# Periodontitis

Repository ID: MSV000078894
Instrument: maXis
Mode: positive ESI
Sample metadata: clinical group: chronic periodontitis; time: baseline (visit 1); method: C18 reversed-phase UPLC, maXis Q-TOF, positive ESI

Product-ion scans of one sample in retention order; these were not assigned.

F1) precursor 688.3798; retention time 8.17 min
184.073 0.09, 339.177 0.04, 419.220 0.03, 464.256 0.04, 483.275 0.03
517.098 0.03, 592.177 0.05, 639.707 0.03, 674.078 0.03, 688.380 1.00

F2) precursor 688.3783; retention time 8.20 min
170.090 0.05, 184.073 0.12, 375.201 0.08, 458.150 0.05, 497.868 0.05
560.457 0.06, 563.574 0.05, 588.053 0.05, 646.774 0.06, 688.377 1.00

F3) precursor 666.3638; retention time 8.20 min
105.070 0.07, 375.198 0.08, 427.209 0.07, 435.203 0.07, 591.341 0.08
656.322 0.08, 657.240 0.07, 663.856 0.14, 664.465 0.08, 666.365 1.00

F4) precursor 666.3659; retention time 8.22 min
125.075 0.04, 184.070 0.05, 200.103 0.04, 287.146 0.05, 418.865 0.04
427.180 0.05, 463.251 0.05, 581.282 0.04, 663.457 0.06, 666.366 1.00

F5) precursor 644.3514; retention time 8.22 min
125.055 0.07, 155.069 0.07, 170.096 0.10, 220.039 0.07, 397.227 0.07
420.454 0.07, 569.785 0.07, 641.336 0.08, 641.842 0.12, 644.352 1.00

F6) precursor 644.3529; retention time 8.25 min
105.067 0.05, 200.102 0.04, 273.142 0.04, 375.199 0.04, 419.213 0.06
479.239 0.04, 641.341 0.09, 641.846 0.05, 642.338 0.06, 644.351 1.00

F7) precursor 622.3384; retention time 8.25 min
146.063 0.07, 231.125 0.07, 462.181 0.07, 515.748 0.07, 558.802 0.08
619.324 0.12, 619.361 0.07, 619.442 0.06, 619.821 0.06, 622.341 1.00

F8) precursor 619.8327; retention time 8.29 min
229.110 0.70, 446.862 0.56, 448.896 0.59, 464.876 0.49, 476.827 0.67
488.835 0.76, 531.588 0.70, 576.302 0.70, 618.007 0.53, 619.828 1.00

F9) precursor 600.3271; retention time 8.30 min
105.070 0.05, 199.097 0.05, 270.315 0.11, 309.663 0.05, 375.194 0.08
551.299 0.06, 597.326 0.10, 597.818 0.05, 598.320 0.06, 600.328 1.00

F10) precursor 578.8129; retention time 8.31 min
105.072 0.08, 123.033 0.07, 186.088 0.08, 209.090 0.08, 464.257 0.08
491.733 0.08, 545.773 0.08, 575.312 0.12, 576.296 0.06, 578.817 1.00

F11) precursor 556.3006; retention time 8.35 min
171.071 0.07, 214.115 0.06, 227.124 0.07, 243.119 0.08, 287.144 0.10
356.230 0.07, 413.176 0.07, 553.289 0.12, 553.794 0.12, 556.298 1.00

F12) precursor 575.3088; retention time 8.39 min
215.087 0.24, 419.225 0.25, 462.736 0.33, 523.285 0.25, 525.261 0.34
533.943 0.33, 561.780 0.31, 567.114 0.31, 575.303 1.00
